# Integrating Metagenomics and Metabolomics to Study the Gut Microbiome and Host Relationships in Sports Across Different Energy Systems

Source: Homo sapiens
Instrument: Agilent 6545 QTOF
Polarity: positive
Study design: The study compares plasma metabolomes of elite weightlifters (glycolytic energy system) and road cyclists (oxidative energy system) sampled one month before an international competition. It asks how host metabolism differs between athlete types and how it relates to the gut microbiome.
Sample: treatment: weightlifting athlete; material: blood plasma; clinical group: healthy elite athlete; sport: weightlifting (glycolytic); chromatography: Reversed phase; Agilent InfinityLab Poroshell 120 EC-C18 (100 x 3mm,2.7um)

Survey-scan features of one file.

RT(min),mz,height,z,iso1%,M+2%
17.76,748.598,1.8e3,-,-,-
17.76,794.060,1.8e3,-,-,-
17.76,826.594,1.6e3,-,-,-
17.76,825.657,1.5e3,-,-,-
17.77,778.573,3.2e3,-,-,-
17.77,741.562,2.9e3,-,-,-
17.77,762.678,2.7e3,-,-,-
17.77,826.564,2.6e3,-,-,-
17.77,865.526,2.4e3,-,-,-
17.77,721.590,2.1e3,-,-,-
17.77,716.523,1.9e3,-,-,-
17.77,857.586,1.8e3,-,-,-
17.77,754.662,1.7e3,-,-,-
17.79,799.605,4.2e3,-,-,-
17.79,924.482,2.8e3,-,-,-
17.79,728.558,2.7e3,-,-,-
17.79,846.541,2.4e3,1,85,-
17.79,119.086,2.2e3,-,-,-
17.79,728.520,2.2e3,-,-,-
17.79,794.510,2.1e3,-,-,-
17.79,418.036,2.1e3,-,-,-
17.79,850.663,2.0e3,-,-,-
17.79,870.602,1.9e3,-,-,-
17.81,820.580,4.7e3,-,-,-
17.81,824.612,3.7e3,-,-,-
17.81,726.556,2.9e3,-,-,-
17.81,123.117,2.6e3,-,-,-
17.81,835.665,2.5e3,-,-,-
17.81,147.117,2.1e3,-,-,-
17.81,846.640,1.6e3,-,-,-
17.82,635.464,6.9e3,1,31,-
17.82,659.483,5.3e3,2,91,-
17.82,748.614,2.8e3,-,-,-
17.82,840.638,2.3e3,-,-,-
17.82,823.602,2.2e3,-,-,-
17.82,161.133,2.2e3,-,-,-
17.82,730.662,1.8e3,-,-,-
17.82,828.601,1.5e3,-,-,-
17.84,312.327,5.3e3,-,-,-
17.84,800.671,2.9e3,1,81,-
17.84,706.584,2.8e3,-,-,-
17.84,71.085,2.3e3,-,-,-
17.84,133.101,2.0e3,-,-,-
17.84,722.543,1.9e3,-,-,-
17.84,757.679,1.8e3,-,-,-
17.84,704.634,1.7e3,-,-,-
17.86,263.237,7.0e3,-,-,-
17.86,800.615,3.6e3,1,49,-
17.86,812.542,3.4e3,-,-,-
17.86,184.087,3.2e3,-,-,-
17.86,733.604,2.9e3,1,72,-
17.86,921.462,2.4e3,-,-,-
17.86,928.481,1.9e3,-,-,-
17.86,105.070,1.6e3,-,-,-
17.87,317.270,6.0e3,-,-,-
17.87,102.955,5.5e3,-,-,-
17.87,299.259,4.8e3,-,-,-
17.87,800.540,3.5e3,1,61,-
17.87,889.526,3.3e3,-,-,-
17.87,614.537,3.1e3,-,-,-
17.87,792.645,2.9e3,1,60,-
17.87,57.070,2.9e3,-,-,-
17.87,245.227,2.8e3,-,-,-
17.87,81.070,2.8e3,-,-,-
17.87,769.708,2.5e3,-,-,-
17.87,100.976,2.4e3,-,-,-
17.87,747.658,2.0e3,-,-,-
17.87,944.468,1.8e3,-,-,-
17.89,702.213,5.5e3,-,-,-
17.89,703.214,5.0e3,1,63,-
17.89,887.512,4.5e3,-,-,-
17.89,774.633,3.2e3,-,-,-
17.89,799.031,3.1e3,-,-,-
17.89,863.510,2.6e3,-,-,-
17.89,73.930,2.4e3,-,-,-
17.89,765.523,2.2e3,-,-,-
17.89,952.484,1.9e3,-,-,-
17.89,960.421,1.9e3,-,-,-
17.89,371.101,1.7e3,-,-,-
17.91,87.937,5.5e3,-,-,-
17.91,707.543,4.4e3,-,-,-
17.91,90.933,2.8e3,-,-,-
17.91,791.623,2.8e3,-,-,-
17.91,91.940,2.6e3,-,-,-
17.91,719.577,2.1e3,-,-,-
17.91,984.427,1.5e3,-,-,-
17.92,84.946,8.0e3,-,-,-
17.92,799.538,5.0e3,2,67,-
17.92,59.050,4.4e3,-,-,-
17.92,653.429,3.9e3,1,46,-
17.92,813.042,3.0e3,-,-,-
17.92,1034.427,2.3e3,1,78,84
17.92,751.563,2.2e3,-,-,-
17.92,336.326,1.7e3,-,-,-
17.94,98.972,5.8e3,-,-,-
17.94,192.858,2.4e3,-,-,-
17.94,1008.427,1.9e3,1,69,106
17.94,865.501,1.8e3,-,-,-
17.95,59.931,6.2e3,-,-,-
17.95,250.862,5.9e3,-,-,-
17.95,252.858,5.2e3,-,-,-
17.95,79.939,3.4e3,-,-,-
17.95,812.035,2.7e3,-,-,-
17.95,801.041,2.6e3,-,-,-
17.95,504.345,2.3e3,-,-,-
17.95,254.855,2.2e3,-,-,-
17.95,921.454,2.0e3,-,-,-
17.95,776.615,1.5e3,-,-,-
17.97,118.967,4.5e3,-,-,-
17.97,86.941,3.1e3,-,-,-
17.97,813.547,2.5e3,1,75,-
17.97,899.498,2.0e3,-,-,-
17.97,811.032,1.9e3,-,-,-
17.97,117.091,1.8e3,-,-,-
17.97,194.853,1.8e3,-,-,-
17.97,873.495,1.7e3,-,-,-
17.97,150.863,1.6e3,-,-,-
17.97,243.884,1.5e3,-,-,-
17.99,74.938,3.4e3,-,-,-
17.99,337.167,3.2e3,-,-,-
17.99,740.564,2.5e3,-,-,-
17.99,324.792,2.5e3,-,-,-
17.99,1032.428,2.3e3,-,-,-
17.99,151.870,2.3e3,-,-,-
17.99,493.714,2.2e3,-,-,-
17.99,177.112,2.0e3,-,-,-
17.99,279.094,1.9e3,-,-,-
17.99,888.571,1.8e3,-,-,-
17.99,867.505,1.8e3,-,-,-
17.99,876.510,1.7e3,-,-,-
17.99,897.454,1.5e3,-,-,-
18.00,888.519,5.8e3,-,-,-
18.00,890.520,3.3e3,-,-,-
18.00,75.962,2.7e3,-,-,-
18.00,62.929,2.6e3,-,-,-
18.00,361.168,2.4e3,-,-,-
18.00,494.712,2.2e3,-,-,-
18.00,147.860,2.1e3,-,-,-
18.00,726.543,1.8e3,-,-,-
18.00,166.878,1.7e3,-,-,-
18.00,872.497,1.6e3,-,-,-
18.02,321.316,2.2e3,-,-,-
18.02,629.379,2.1e3,-,-,-
18.02,814.049,2.1e3,2,90,-
18.02,717.587,1.9e3,-,-,-
18.02,875.504,1.7e3,-,-,-
18.02,700.191,1.3e3,-,-,-
18.04,100.967,2.4e3,-,-,-
18.04,923.494,2.1e3,-,-,-
18.04,868.511,2.1e3,1,74,-
18.04,674.505,1.7e3,-,-,-
18.04,76.933,1.6e3,-,-,-
18.04,108.943,1.6e3,-,-,-
18.05,575.504,2.4e3,-,-,-
18.05,92.948,2.0e3,-,-,-
18.05,580.503,1.6e3,-,-,-
18.05,901.498,1.6e3,-,-,-
18.05,137.964,1.6e3,-,-,-
18.07,859.499,2.5e3,-,-,-
18.07,406.330,1.9e3,-,-,-
18.07,599.504,1.8e3,-,-,-
18.07,419.316,1.6e3,-,-,-
18.09,864.492,4.1e3,1,73,-
18.09,115.964,3.3e3,-,-,-
18.09,216.912,1.7e3,-,-,-
18.09,905.518,1.4e3,-,-,-
18.09,227.200,1.4e3,-,-,-
18.09,727.577,1.2e3,-,-,-
18.10,502.331,3.6e3,-,-,-
18.10,850.545,2.7e3,1,49,-
18.10,661.529,2.5e3,-,-,-
18.10,715.575,2.1e3,-,-,-
18.10,878.486,1.7e3,1,77,-
18.10,215.889,1.5e3,-,-,-
18.10,520.438,1.4e3,-,-,-
18.10,57.070,1.4e3,-,-,-
18.10,147.117,1.3e3,-,-,-
18.12,506.361,2.5e3,-,-,-
18.12,103.955,2.4e3,-,-,-
18.12,841.490,1.6e3,-,-,-
18.12,603.535,1.5e3,-,-,-
18.12,850.470,1.3e3,-,-,-
18.12,116.984,1.2e3,-,-,-
18.14,80.940,3.9e3,-,-,-
18.14,68.982,2.7e3,-,-,-
18.14,782.054,1.6e3,-,-,-
18.14,764.522,1.5e3,-,-,-
18.14,114.091,1.3e3,-,-,-
18.14,303.217,1.3e3,-,-,-
18.14,899.524,1.2e3,-,-,-
18.15,93.956,3.4e3,-,-,-
18.15,77.039,2.1e3,-,-,-
18.15,279.232,1.5e3,-,-,-
18.15,95.086,1.4e3,-,-,-
18.17,96.938,3.7e3,-,-,-
18.17,866.508,2.1e3,-,-,-
18.17,887.527,1.6e3,-,-,-
18.17,773.650,1.5e3,-,-,-
18.17,876.466,1.4e3,-,-,-
18.19,571.430,4.7e3,2,68,-
18.19,107.049,3.0e3,-,-,-
18.19,101.949,2.1e3,-,-,-
18.19,102.091,1.7e3,-,-,-
18.19,923.490,1.5e3,-,-,-
18.19,133.102,1.3e3,-,-,-
18.19,101.959,1.2e3,-,-,-
18.20,617.476,2.3e3,-,-,-
18.20,114.948,2.1e3,-,-,-
18.20,117.959,1.8e3,-,-,-
18.20,412.778,1.7e3,-,-,-
18.20,107.086,1.5e3,-,-,-
18.20,253.254,1.3e3,-,-,-
18.20,923.500,1.3e3,-,-,-
18.22,281.248,5.7e3,1,25,-
18.22,76.943,2.8e3,-,-,-
18.22,99.925,2.8e3,-,-,-
18.22,575.468,2.4e3,-,-,-
18.22,299.259,1.8e3,-,-,-
18.22,95.952,1.6e3,-,-,-
18.22,410.761,1.5e3,-,-,-
18.24,224.128,4.1e3,-,-,-
18.24,98.972,2.4e3,-,-,-
18.24,99.935,1.9e3,-,-,-
18.24,184.885,1.6e3,-,-,-
18.24,161.133,1.5e3,-,-,-
18.24,121.072,1.5e3,-,-,-
18.25,75.936,2.4e3,-,-,-
18.25,99.960,1.9e3,-,-,-
18.25,319.194,1.8e3,-,-,-
18.25,132.102,1.5e3,-,-,-
18.25,578.486,1.3e3,-,-,-
18.25,343.195,1.2e3,-,-,-
18.27,84.938,3.2e3,-,-,-
18.27,284.295,2.2e3,-,-,-
18.27,121.028,1.8e3,-,-,-
18.27,133.930,1.7e3,-,-,-
18.28,67.935,2.9e3,-,-,-
18.28,101.940,2.7e3,-,-,-
18.28,156.890,2.5e3,-,-,-
18.28,746.569,1.6e3,1,52,-
18.28,85.957,1.2e3,-,-,-
18.30,118.097,1.3e3,-,-,-
18.32,140.951,2.2e3,-,-,-
18.33,83.930,1.8e3,-,-,-
18.35,102.947,2.7e3,-,-,-
18.35,98.951,2.3e3,-,-,-
18.35,549.416,2.0e3,-,-,-
18.37,135.044,4.4e3,-,-,-
18.37,883.437,1.7e3,1,55,68
18.37,907.437,1.5e3,1,72,88
18.38,117.935,4.8e3,-,-,-
18.38,243.006,1.7e3,-,-,-
18.40,112.100,2.7e3,-,-,-
18.40,101.964,1.3e3,-,-,-
18.42,302.020,6.4e3,-,-,-
18.42,881.489,1.2e3,-,-,-
18.43,346.009,2.9e3,-,-,-
18.45,549.917,1.3e3,-,-,-
18.47,243.006,1.9e3,-,-,-
18.47,400.936,1.5e3,-,-,-
18.48,927.494,1.3e3,-,-,-
18.53,80.993,1.8e3,-,-,-
18.55,72.946,4.1e3,-,-,-
18.68,410.788,1.3e3,-,-,-
18.70,379.833,1.9e3,-,-,-
18.78,73.954,2.8e3,-,-,-
18.78,262.857,1.7e3,-,-,-
18.90,525.714,1.9e3,-,-,-
18.90,453.823,1.8e3,-,-,-
18.91,363.789,8.0e3,-,-,-
18.93,408.787,8.7e3,1,18,-
18.93,318.792,8.3e3,-,-,-
18.93,406.792,2.5e3,-,-,-
18.93,361.794,2.2e3,-,-,-
18.93,424.831,2.1e3,-,-,-
18.93,170.867,1.5e3,-,-,-
18.95,296.807,1.7e3,-,-,-
18.95,160.882,1.7e3,-,-,-
18.95,307.799,1.3e3,-,-,-
18.96,480.717,2.5e3,-,-,-
18.96,379.784,2.2e3,-,-,-
18.96,168.925,1.4e3,-,-,-
18.98,91.948,1.7e3,-,-,-
18.99,451.789,3.7e3,-,-,-
18.99,96.961,2.4e3,-,-,-
18.99,89.950,2.1e3,-,-,-
18.99,101.949,1.6e3,-,-,-
19.01,319.794,1.3e3,-,-,-
19.03,118.943,4.8e3,-,-,-
19.03,365.790,1.5e3,-,-,-
19.03,435.718,1.4e3,-,-,-
19.04,512.821,1.4e3,1,40,-
19.04,89.966,1.3e3,-,-,-
19.06,128.951,7.7e3,-,-,-
19.06,141.958,1.4e3,-,-,-
19.08,74.953,2.7e3,-,-,-
19.09,97.932,2.3e3,-,-,-
19.09,471.795,1.6e3,-,-,-
19.09,115.963,1.4e3,-,-,-
19.11,100.948,3.2e3,-,-,-
19.11,144.867,2.6e3,-,-,-
19.11,131.974,1.6e3,-,-,-
19.11,87.935,1.5e3,-,-,-
19.11,597.643,1.5e3,-,-,-
19.13,235.870,4.3e3,-,-,-
19.13,86.945,1.4e3,-,-,-
19.14,105.945,2.7e3,-,-,-
19.14,88.959,1.7e3,-,-,-
19.16,100.932,3.2e3,-,-,-
19.18,217.860,2.1e3,-,-,-
19.19,364.791,1.6e3,-,-,-
19.19,70.951,1.4e3,-,-,-
19.21,87.944,2.5e3,-,-,-
19.21,113.975,1.5e3,-,-,-
19.24,88.942,2.7e3,-,-,-
19.26,74.945,1.9e3,-,-,-
19.29,90.974,2.4e3,-,-,-
19.31,112.956,3.6e3,-,-,-
19.32,99.967,7.0e3,-,-,-
19.32,69.934,3.6e3,-,-,-
19.36,55.949,1.7e3,-,-,-
19.36,247.865,1.3e3,-,-,-
19.37,83.941,1.9e3,-,-,-
19.37,167.917,1.3e3,-,-,-
19.39,106.953,1.4e3,-,-,-
19.41,161.870,5.7e3,-,-,-
19.41,79.942,3.3e3,-,-,-
19.41,251.810,2.5e3,-,-,-
19.41,180.887,2.2e3,-,-,-
19.41,53.939,2.0e3,-,-,-
19.41,160.862,1.6e3,-,-,-
19.41,294.791,1.3e3,-,-,-
19.42,218.867,7.0e3,-,-,-
19.42,90.966,5.5e3,-,-,-
19.42,130.966,4.0e3,-,-,-
19.42,206.917,2.8e3,-,-,-
19.42,55.943,2.0e3,-,-,-
19.42,113.984,1.7e3,-,-,-
19.44,196.883,2.6e3,-,-,-
19.44,122.964,2.2e3,-,-,-
19.44,131.974,1.4e3,-,-,-
19.46,172.862,8.4e3,-,-,-
19.46,88.952,8.0e3,-,-,-
19.46,179.880,6.5e3,-,-,-
19.46,71.949,5.4e3,-,-,-
19.46,81.947,3.6e3,-,-,-
19.46,334.836,2.2e3,-,-,-
19.46,202.872,1.6e3,-,-,-
19.47,177.865,5.2e3,-,-,-
19.47,509.719,4.8e3,-,-,-
19.47,82.939,2.8e3,-,-,-
19.47,91.948,2.7e3,-,-,-
19.47,316.796,2.2e3,-,-,-
19.47,197.890,1.8e3,-,-,-
19.47,178.922,1.7e3,-,-,-
19.47,70.951,1.7e3,-,-,-
19.49,208.883,4.1e3,-,-,-
19.49,236.876,1.9e3,-,-,-
19.49,159.874,1.2e3,-,-,-
19.51,162.877,4.3e3,-,-,-
19.51,178.872,3.4e3,-,-,-
19.51,104.947,1.9e3,-,-,-
19.51,507.724,1.7e3,1,41,-
19.51,98.972,1.3e3,-,-,-
19.51,230.890,1.3e3,-,-,-
19.51,114.935,1.3e3,-,-,-
19.52,97.953,8.8e3,-,-,-
19.52,86.937,3.1e3,-,-,-
19.52,188.877,2.2e3,-,-,-
19.54,73.954,4.1e3,-,-,-
19.54,312.802,2.0e3,-,-,-
19.54,177.884,1.9e3,-,-,-
19.54,109.944,1.9e3,-,-,-
19.54,284.807,1.8e3,-,-,-
19.54,207.875,1.3e3,-,-,-
19.56,91.955,4.1e3,-,-,-
19.56,107.950,2.7e3,-,-,-
19.56,480.765,2.2e3,-,-,-
19.56,125.927,1.5e3,-,-,-
19.57,103.940,3.0e3,-,-,-
19.57,195.874,2.2e3,-,-,-
19.57,191.874,1.8e3,-,-,-
19.57,118.966,1.7e3,-,-,-
19.57,246.879,1.7e3,-,-,-
19.57,90.903,1.4e3,-,-,-
19.59,73.938,7.0e3,-,-,-
19.59,89.965,1.4e3,-,-,-
19.61,115.943,3.7e3,1,16,-
19.62,143.859,2.2e3,-,-,-
19.62,93.956,1.8e3,-,-,-
19.64,244.867,2.0e3,-,-,-
19.64,74.936,1.6e3,-,-,-
19.65,56.942,5.0e3,-,-,-
19.65,111.968,2.1e3,-,-,-
19.65,83.930,1.9e3,-,-,-
19.67,105.946,2.8e3,-,-,-
19.69,93.984,2.7e3,-,-,-
19.74,137.964,1.6e3,-,-,-
19.79,90.974,2.0e3,-,-,-
19.87,170.914,1.5e3,-,-,-
